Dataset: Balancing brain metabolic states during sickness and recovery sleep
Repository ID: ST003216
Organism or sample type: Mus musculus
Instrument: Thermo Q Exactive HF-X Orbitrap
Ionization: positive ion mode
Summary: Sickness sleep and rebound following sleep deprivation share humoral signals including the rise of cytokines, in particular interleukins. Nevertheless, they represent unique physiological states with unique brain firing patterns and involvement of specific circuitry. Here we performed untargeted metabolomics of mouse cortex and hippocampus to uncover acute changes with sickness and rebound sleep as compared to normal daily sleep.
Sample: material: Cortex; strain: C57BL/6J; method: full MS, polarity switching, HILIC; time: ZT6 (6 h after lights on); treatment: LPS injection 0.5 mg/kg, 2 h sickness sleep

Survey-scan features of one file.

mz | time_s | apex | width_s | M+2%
138.0659 | 369 | 3.6e5 | 8 | -
139.1117 | 369 | 3.5e5 | 24 | -
155.0923 | 369 | 3.3e5 | 9 | -
114.0659 | 370 | 2.9e6 | 111 | -
98.0710 | 370 | 2.7e6 | 5 | -
112.0866 | 370 | 1.3e6 | 5 | -
137.0805 | 370 | 1.2e6 | 5 | -
140.0815 | 370 | 8.1e5 | 6 | -
73.0758 | 370 | 7.2e5 | 6 | -
110.0711 | 370 | 5.3e5 | 5 | -
97.0758 | 370 | 4.9e5 | 7 | -
102.0659 | 370 | 4.7e5 | 5 | -
111.0550 | 370 | 4.4e5 | 32 | -
167.0924 | 370 | 3.9e5 | 7 | -
113.0706 | 370 | 3.8e5 | 15 | -
304.1144 | 370 | 3.3e5 | 9 | -
201.0518 | 371 | 4.2e6 | 29 | -
372.1501 | 374 | 4.0e6 | 18 | -
85.0758 | 374 | 3.2e6 | 9 | -
212.0696 | 374 | 7.8e5 | 25 | -
439.1921 | 374 | 3.2e5 | 17 | -
210.1331 | 376 | 2.5e6 | 196 | -
489.3965 | 376 | 3.1e5 | 71 | -
212.0883 | 377 | 1.1e6 | 9 | -
269.0786 | 377 | 8.0e5 | 9 | -
212.0866 | 377 | 4.8e5 | 7 | -
269.0501 | 377 | 4.1e5 | 10 | -
178.0719 | 377 | 3.7e5 | 13 | -
575.1231 | 377 | 2.8e5 | 11 | -
268.1033 | 378 | 3.9e6 | 3 | -
138.0425 | 378 | 3.9e6 | 12 | -
137.0482 | 378 | 3.2e6 | 12 | 46
98.0710 | 378 | 2.2e6 | 4 | -
73.0758 | 378 | 1.6e6 | 3 | -
202.1796 | 378 | 1.5e6 | 9 | -
137.0505 | 378 | 8.4e5 | 6 | -
137.0801 | 378 | 6.9e5 | 6 | -
137.0549 | 378 | 6.1e5 | 9 | -
102.0660 | 378 | 5.4e5 | 4 | -
123.0662 | 378 | 4.9e5 | 9 | -
126.0659 | 378 | 4.6e5 | 7 | -
91.1067 | 378 | 4.2e5 | 15 | -
117.0656 | 378 | 3.8e5 | 7 | -
212.1040 | 378 | 2.8e5 | 13 | -
407.1985 | 379 | 3.3e6 | 11 | -
137.0582 | 379 | 2.4e6 | 7 | 13
137.0486 | 379 | 2.3e6 | 10 | -
291.0689 | 379 | 2.2e6 | 17 | -
137.0426 | 379 | 2.2e6 | 13 | -
559.1490 | 379 | 1.6e6 | 12 | -
270.0845 | 379 | 1.0e6 | 13 | -
67.2706 | 379 | 8.6e5 | 12 | -
480.1743 | 379 | 8.1e5 | 13 | -
110.0346 | 379 | 7.5e5 | 13 | -
67.2712 | 379 | 6.6e5 | 13 | -
119.0350 | 379 | 6.0e5 | 13 | -
307.0428 | 380 | 1.6e6 | 16 | -
400.1814 | 380 | 1.3e6 | 13 | -
195.0874 | 380 | 9.5e5 | 128 | -
212.1194 | 380 | 9.2e5 | 30 | -
373.0605 | 380 | 3.9e5 | 11 | -
214.1012 | 380 | 2.8e5 | 19 | -
212.0890 | 381 | 1.1e6 | 19 | -
269.0801 | 381 | 6.8e5 | 11 | -
163.0749 | 381 | 3.7e5 | 146 | -
161.0957 | 381 | 3.4e5 | 99 | -
218.1099 | 381 | 3.3e5 | 262 | -
119.0852 | 381 | 3.0e5 | 45 | -
688.1540 | 382 | 5.8e5 | 8 | -
139.1116 | 382 | 5.4e5 | 20 | -
269.0966 | 382 | 3.6e5 | 8 | -
139.1061 | 382 | 3.3e5 | 9 | -
137.0591 | 383 | 1.3e6 | 7 | -
137.0332 | 383 | 1.2e6 | 5 | -
153.0403 | 383 | 4.5e5 | 15 | -
199.0629 | 383 | 3.6e5 | 13 | -
352.1226 | 383 | 3.3e5 | 15 | -
137.0518 | 384 | 3.1e5 | 16 | -
133.0717 | 384 | 2.9e5 | 12 | -
158.0675 | 387 | 2.9e6 | 5 | -
424.1513 | 387 | 8.2e5 | 11 | -
213.1228 | 387 | 5.5e5 | 41 | -
401.2494 | 387 | 3.2e5 | 11 | -
418.1376 | 387 | 3.2e5 | 9 | -
392.1472 | 388 | 7.6e5 | 7 | -
155.0684 | 389 | 4.4e6 | 6 | -
190.1069 | 389 | 3.8e6 | 57 | -
156.0679 | 389 | 5.9e5 | 6 | -
356.1158 | 389 | 5.3e5 | 8 | -
133.0315 | 390 | 5.3e6 | 12 | 5
109.0631 | 390 | 3.9e6 | 6 | -
248.1485 | 390 | 3.1e6 | 12 | -
155.0747 | 390 | 1.6e6 | 12 | 46
222.1248 | 390 | 9.7e5 | 19 | -
173.0917 | 390 | 6.1e5 | 24 | -
239.1054 | 390 | 2.7e5 | 77 | -
122.0809 | 391 | 2.3e6 | 110 | -
115.0944 | 391 | 6.4e5 | 264 | -
91.0395 | 391 | 3.8e5 | 14 | -
107.0651 | 392 | 1.0e6 | 12 | -
140.0439 | 392 | 5.3e5 | 14 | -
102.0547 | 392 | 3.3e5 | 15 | -
109.0630 | 394 | 4.7e6 | 6 | -
155.0685 | 394 | 4.6e6 | 10 | 16
156.0755 | 394 | 8.8e5 | 11 | 47
190.1069 | 395 | 4.1e6 | 10 | -
155.0100 | 395 | 6.4e5 | 29 | -
367.1587 | 395 | 4.7e5 | 12 | -
325.2263 | 395 | 3.1e5 | 16 | -
156.0688 | 396 | 4.7e5 | 7 | -
268.1031 | 397 | 2.6e6 | 5 | -
202.1797 | 397 | 2.1e6 | 5 | -
123.0550 | 397 | 1.7e6 | 9 | -
98.0711 | 397 | 1.1e6 | 5 | -
112.0867 | 397 | 1.1e6 | 6 | -
140.0815 | 397 | 8.0e5 | 5 | -
123.0662 | 397 | 7.5e5 | 5 | -
137.0819 | 397 | 6.6e5 | 5 | -
110.0710 | 397 | 5.2e5 | 6 | -
126.0660 | 397 | 4.8e5 | 5 | -
102.0660 | 397 | 4.6e5 | 7 | -
158.0444 | 397 | 4.5e5 | 26 | -
122.0710 | 397 | 4.0e5 | 5 | -
138.0658 | 397 | 3.9e5 | 8 | -
100.0503 | 397 | 3.5e5 | 11 | -
179.0924 | 397 | 3.5e5 | 5 | -
136.0867 | 397 | 2.9e5 | 6 | -
175.0709 | 398 | 1.1e6 | 27 | -
212.0887 | 398 | 1.0e6 | 27 | -
224.1123 | 399 | 4.8e6 | 14 | -
250.0502 | 399 | 7.6e5 | 32 | -
104.1067 | 399 | 6.2e5 | 7 | -
232.1173 | 399 | 4.2e5 | 9 | -
315.1574 | 400 | 8.0e5 | 35 | -
261.1437 | 401 | 5.5e5 | 9 | -
218.1130 | 403 | 3.6e5 | 11 | -
379.0541 | 403 | 3.6e5 | 9 | -
246.1297 | 404 | 1.9e6 | 9 | -
491.2518 | 404 | 1.1e6 | 11 | -
73.0759 | 405 | 2.5e6 | 8 | -
98.0711 | 405 | 1.5e6 | 6 | -
268.1032 | 405 | 1.4e6 | 6 | -
112.0866 | 405 | 1.0e6 | 6 | -
102.0660 | 405 | 8.4e5 | 6 | -
97.0758 | 405 | 5.0e5 | 7 | -
147.0761 | 405 | 4.1e5 | 14 | -
84.0555 | 405 | 3.8e5 | 5 | -
212.0980 | 406 | 2.2e6 | 6 | -
140.1431 | 406 | 1.5e6 | 21 | -
203.1022 | 406 | 7.6e5 | 12 | -
188.1277 | 406 | 2.8e5 | 19 | -
190.1069 | 407 | 3.6e6 | 59 | -
245.1601 | 408 | 8.8e5 | 11 | -
295.1279 | 408 | 3.6e5 | 9 | -
126.0546 | 408 | 3.1e5 | 12 | -
144.0804 | 409 | 9.9e5 | 10 | -
416.1834 | 409 | 5.0e5 | 9 | -
130.0648 | 409 | 3.4e5 | 15 | -
113.0342 | 409 | 2.8e5 | 9 | -
118.0648 | 410 | 1.1e6 | 11 | -
132.0805 | 410 | 5.6e5 | 10 | -
409.1857 | 410 | 5.1e5 | 7 | -
170.0596 | 410 | 3.5e5 | 11 | -
248.1233 | 410 | 3.3e5 | 10 | -
266.0738 | 410 | 3.1e5 | 9 | -
245.0892 | 410 | 3.1e5 | 11 | -
487.1766 | 412 | 3.8e6 | 8 | -
455.1790 | 412 | 1.8e6 | 10 | -
146.0597 | 412 | 1.7e6 | 10 | -
159.0913 | 412 | 8.7e5 | 10 | -
227.0784 | 412 | 7.4e5 | 9 | -
113.0472 | 412 | 4.8e5 | 9 | -
268.1031 | 413 | 1.1e6 | 6 | -
98.0710 | 413 | 5.0e5 | 5 | -
102.0659 | 413 | 2.8e5 | 6 | -
204.0862 | 414 | 2.7e6 | 18 | -
212.0693 | 414 | 8.7e5 | 20 | -
222.0965 | 414 | 8.1e5 | 26 | -
112.0866 | 414 | 5.8e5 | 6 | -
225.1308 | 414 | 2.8e5 | 15 | -
186.0756 | 415 | 1.0e6 | 18 | -
126.0546 | 415 | 5.3e5 | 11 | -
348.0651 | 415 | 4.7e5 | 10 | -
711.0673 | 416 | 9.1e5 | 20 | -
179.0447 | 416 | 2.9e5 | 9 | -
245.0761 | 417 | 3.0e6 | 9 | -
209.0552 | 417 | 1.1e6 | 8 | -
313.9821 | 417 | 9.8e5 | 17 | 17
183.0430 | 417 | 7.9e5 | 10 | -
212.1176 | 417 | 6.6e5 | 14 | -
155.0447 | 417 | 5.8e5 | 10 | -
312.9858 | 417 | 2.9e5 | 14 | -
72.0806 | 418 | 4.3e5 | 5 | -
709.0705 | 418 | 4.3e5 | 18 | -
338.0490 | 418 | 3.3e5 | 14 | -
148.0965 | 419 | 1.1e6 | 18 | -
204.0527 | 419 | 5.7e5 | 12 | -
212.1023 | 419 | 5.5e5 | 9 | -
210.0605 | 421 | 1.2e6 | 10 | -
713.0645 | 421 | 1.1e6 | 18 | 85
125.0359 | 421 | 6.4e5 | 27 | -
717.0586 | 421 | 5.3e5 | 20 | -
208.0446 | 421 | 3.1e5 | 10 | -
141.0308 | 422 | 3.2e5 | 10 | -
319.1125 | 423 | 1.7e6 | 8 | -
212.1190 | 423 | 1.1e6 | 10 | -
212.0869 | 424 | 6.7e5 | 14 | -
254.0798 | 424 | 5.8e5 | 10 | -
174.1597 | 424 | 5.0e5 | 12 | -
133.0604 | 424 | 4.1e5 | 9 | -
212.1040 | 424 | 3.9e5 | 7 | -
315.1574 | 425 | 7.4e5 | 16 | -
203.1385 | 425 | 6.8e5 | 12 | -
152.0564 | 425 | 6.4e5 | 9 | -
144.0652 | 425 | 4.0e5 | 32 | -
356.2168 | 425 | 2.7e5 | 10 | -
194.1018 | 426 | 3.3e6 | 7 | -
212.0898 | 426 | 1.4e6 | 18 | -
212.0888 | 426 | 1.2e6 | 41 | -
335.1866 | 427 | 2.8e5 | 10 | -
124.0868 | 429 | 5.2e6 | 23 | -
123.0964 | 429 | 1.3e6 | 10 | -
166.0720 | 429 | 8.8e5 | 14 | -
367.1423 | 429 | 6.8e5 | 9 | -
329.1730 | 429 | 3.4e5 | 10 | -
246.0788 | 429 | 2.7e5 | 7 | -
125.0706 | 430 | 3.0e6 | 55 | -
124.1018 | 430 | 7.8e5 | 9 | -
118.0759 | 430 | 5.5e5 | 12 | -
118.0886 | 430 | 3.9e5 | 9 | -
212.1118 | 430 | 2.9e5 | 26 | -
73.0839 | 430 | 2.9e5 | 11 | -
84.0806 | 431 | 9.8e5 | 10 | -
131.0893 | 431 | 6.3e5 | 10 | -
196.0798 | 431 | 5.1e5 | 125 | -
114.0660 | 432 | 2.3e6 | 37 | -
160.0965 | 432 | 2.0e6 | 11 | -
162.0757 | 432 | 8.7e5 | 16 | -
212.1195 | 433 | 1.1e6 | 15 | -
282.1456 | 434 | 1.0e6 | 10 | -
175.0573 | 434 | 4.1e5 | 9 | -
75.0754 | 436 | 5.0e6 | 5 | -
155.0100 | 436 | 3.6e5 | 9 | -
70.0650 | 438 | 5.7e6 | 5 | -
122.0943 | 439 | 1.7e6 | 10 | -
122.0724 | 439 | 1.4e6 | 7 | -
240.1084 | 439 | 4.5e5 | 11 | -
122.0738 | 440 | 2.0e6 | 8 | -
122.0866 | 440 | 1.7e6 | 10 | -
157.0968 | 440 | 3.7e5 | 14 | -
128.1066 | 441 | 5.5e6 | 6 | -
121.0871 | 442 | 1.9e6 | 10 | 22
327.1573 | 442 | 1.7e6 | 10 | -
333.1711 | 442 | 1.4e6 | 10 | -
117.0673 | 442 | 9.3e5 | 9 | -
237.1470 | 442 | 7.3e5 | 8 | -
163.0709 | 442 | 6.5e5 | 14 | -
163.1106 | 442 | 4.0e5 | 11 | -
388.1265 | 442 | 3.9e5 | 74 | -
243.1609 | 442 | 3.8e5 | 7 | -
231.1332 | 442 | 3.7e5 | 8 | -
538.1608 | 442 | 2.9e5 | 34 | -
146.0808 | 444 | 3.6e6 | 5 | -
198.0885 | 444 | 1.7e6 | 14 | -
141.9988 | 444 | 6.1e5 | 11 | -
119.0852 | 444 | 2.7e5 | 9 | -
213.0151 | 445 | 3.6e5 | 9 | -
128.1066 | 447 | 5.6e6 | 14 | -
231.1697 | 447 | 2.8e6 | 12 | -
134.1172 | 447 | 1.0e6 | 15 | -
190.1433 | 449 | 9.6e5 | 11 | -
192.0650 | 449 | 4.4e5 | 10 | -
147.0841 | 449 | 3.0e5 | 9 | -
135.1012 | 450 | 2.7e6 | 40 | -
199.0361 | 452 | 1.9e6 | 8 | -
391.9592 | 452 | 3.6e5 | 27 | -
162.0756 | 452 | 3.4e5 | 7 | -
174.0328 | 452 | 2.8e5 | 12 | -
786.1621 | 453 | 3.9e5 | 10 | -
247.1646 | 455 | 2.5e6 | 11 | -
204.0975 | 455 | 3.0e5 | 10 | -
189.1229 | 456 | 2.3e6 | 9 | -
247.1281 | 456 | 5.4e5 | 11 | -
145.0989 | 456 | 4.9e5 | 5 | -
162.1277 | 457 | 1.5e6 | 5 | -
306.0798 | 457 | 5.0e5 | 10 | -
162.1149 | 458 | 3.0e6 | 9 | -
167.0609 | 458 | 2.7e6 | 5 | -
162.1165 | 458 | 2.4e6 | 6 | -
212.0980 | 458 | 1.9e6 | 7 | -
212.1013 | 458 | 1.2e6 | 7 | -
143.0812 | 458 | 6.8e5 | 9 | -
215.1636 | 458 | 6.5e5 | 149 | -
212.1037 | 458 | 3.7e5 | 14 | -
190.0817 | 458 | 3.4e5 | 11 | -
183.1012 | 458 | 2.8e5 | 93 | -
128.1067 | 459 | 5.2e6 | 15 | -
224.1275 | 459 | 2.7e6 | 85 | -
162.1067 | 459 | 1.2e6 | 5 | -
133.0604 | 459 | 7.3e5 | 14 | -
268.1031 | 459 | 7.2e5 | 10 | -
276.1949 | 459 | 5.6e5 | 202 | -
162.1225 | 459 | 5.5e5 | 9 | -
140.0815 | 459 | 2.7e5 | 14 | -
162.1285 | 460 | 3.1e6 | 7 | -
162.1080 | 460 | 3.1e6 | 8 | -
144.0652 | 460 | 3.1e6 | 5 | -
162.0943 | 460 | 2.0e6 | 7 | -
212.0888 | 460 | 1.2e6 | 20 | -
212.1192 | 460 | 1.2e6 | 24 | -
137.0455 | 460 | 9.6e5 | 7 | -
162.1194 | 460 | 7.3e5 | 7 | -
162.0996 | 460 | 7.1e5 | 5 | -
98.0711 | 460 | 4.4e5 | 8 | -
162.1022 | 460 | 4.3e5 | 7 | -
112.0866 | 460 | 4.0e5 | 8 | -
350.1199 | 460 | 3.1e5 | 11 | -
234.1078 | 460 | 2.9e5 | 15 | -
203.1832 | 460 | 2.8e5 | 17 | -
156.0718 | 460 | 2.7e5 | 6 | -
269.0387 | 461 | 9.6e5 | 10 | -
103.0387 | 461 | 7.6e5 | 11 | -
428.1302 | 461 | 4.8e5 | 9 | -
173.0205 | 461 | 3.9e5 | 10 | -
102.0911 | 462 | 1.5e6 | 12 | -
213.0943 | 462 | 9.9e5 | 69 | -
73.0758 | 462 | 6.7e5 | 6 | -
93.0607 | 462 | 6.7e5 | 11 | -
204.1226 | 462 | 5.2e5 | 9 | -
430.1369 | 462 | 5.2e5 | 8 | -
219.1334 | 462 | 4.2e5 | 8 | -
369.2120 | 462 | 3.1e5 | 8 | -
102.0659 | 462 | 2.8e5 | 17 | -
166.1070 | 462 | 2.8e5 | 78 | -
144.0652 | 464 | 5.6e6 | 7 | -
123.0437 | 464 | 3.9e6 | 10 | -
119.0488 | 464 | 1.8e6 | 10 | -
147.0437 | 464 | 1.7e6 | 9 | -
98.9839 | 464 | 1.5e6 | 11 | -
121.0555 | 464 | 1.5e6 | 10 | -
173.0805 | 464 | 1.3e6 | 211 | -
438.1572 | 464 | 9.3e5 | 7 | -
84.0442 | 464 | 8.3e5 | 14 | -
97.0556 | 464 | 7.8e5 | 9 | -
403.1948 | 464 | 7.8e5 | 9 | -
275.1340 | 464 | 7.3e5 | 12 | -
150.0264 | 464 | 6.6e5 | 336 | -
115.0863 | 464 | 6.6e5 | 9 | -
95.0489 | 464 | 6.5e5 | 10 | -
215.0937 | 464 | 6.4e5 | 57 | -
383.2083 | 464 | 4.8e5 | 9 | -
395.1745 | 464 | 4.2e5 | 7 | -
121.0644 | 464 | 3.8e5 | 8 | -
120.0715 | 464 | 3.3e5 | 9 | -
325.0339 | 464 | 3.2e5 | 9 | -
183.0778 | 464 | 3.1e5 | 9 | -
104.0683 | 464 | 2.9e5 | 16 | -
251.0460 | 464 | 2.7e5 | 15 | -
130.0672 | 465 | 5.4e6 | 9 | -
191.1045 | 465 | 4.6e6 | 7 | -
125.0505 | 465 | 3.2e6 | 10 | -
130.0496 | 465 | 2.6e6 | 55 | -
91.0540 | 465 | 1.7e6 | 18 | -
149.0504 | 465 | 1.4e6 | 10 | -
166.0576 | 465 | 8.3e5 | 9 | -
193.0814 | 465 | 5.9e5 | 11 | -
118.0648 | 465 | 5.6e5 | 12 | -
373.1809 | 465 | 5.1e5 | 6 | -
393.1675 | 465 | 4.5e5 | 11 | -
195.1223 | 465 | 3.8e5 | 78 | -
140.0104 | 465 | 3.3e5 | 12 | -
129.0638 | 465 | 2.7e5 | 7 | -
127.0756 | 466 | 2.5e6 | 10 | -
156.0739 | 466 | 2.2e6 | 9 | -
114.0659 | 466 | 2.2e6 | 20 | -
212.1005 | 466 | 1.7e6 | 62 | -
98.0775 | 466 | 1.3e6 | 11 | -
101.0690 | 466 | 1.2e6 | 9 | -
144.0959 | 466 | 6.0e5 | 10 | -
372.0989 | 466 | 5.6e5 | 102 | -
161.0956 | 466 | 4.2e5 | 9 | -
123.0712 | 466 | 3.5e5 | 9 | -
375.1877 | 466 | 3.5e5 | 7 | -
184.1074 | 466 | 3.4e5 | 15 | -
270.0849 | 466 | 3.4e5 | 10 | -
87.0439 | 466 | 3.3e5 | 15 | -
182.1002 | 466 | 2.9e5 | 11 | -
244.1174 | 466 | 2.7e5 | 32 | -
276.1433 | 467 | 2.3e6 | 10 | -
202.1796 | 467 | 1.6e6 | 23 | -
194.1121 | 467 | 3.7e5 | 11 | -
279.1178 | 467 | 3.7e5 | 14 | -
104.0620 | 467 | 3.0e5 | 58 | -
212.0980 | 468 | 2.5e6 | 6 | -
172.1691 | 468 | 2.0e6 | 19 | -
250.0502 | 468 | 9.6e5 | 79 | -
344.0899 | 468 | 4.0e5 | 8 | -
166.0529 | 469 | 1.1e6 | 9 | -
315.1573 | 469 | 7.4e5 | 47 | -
144.1016 | 469 | 3.3e5 | 10 | -
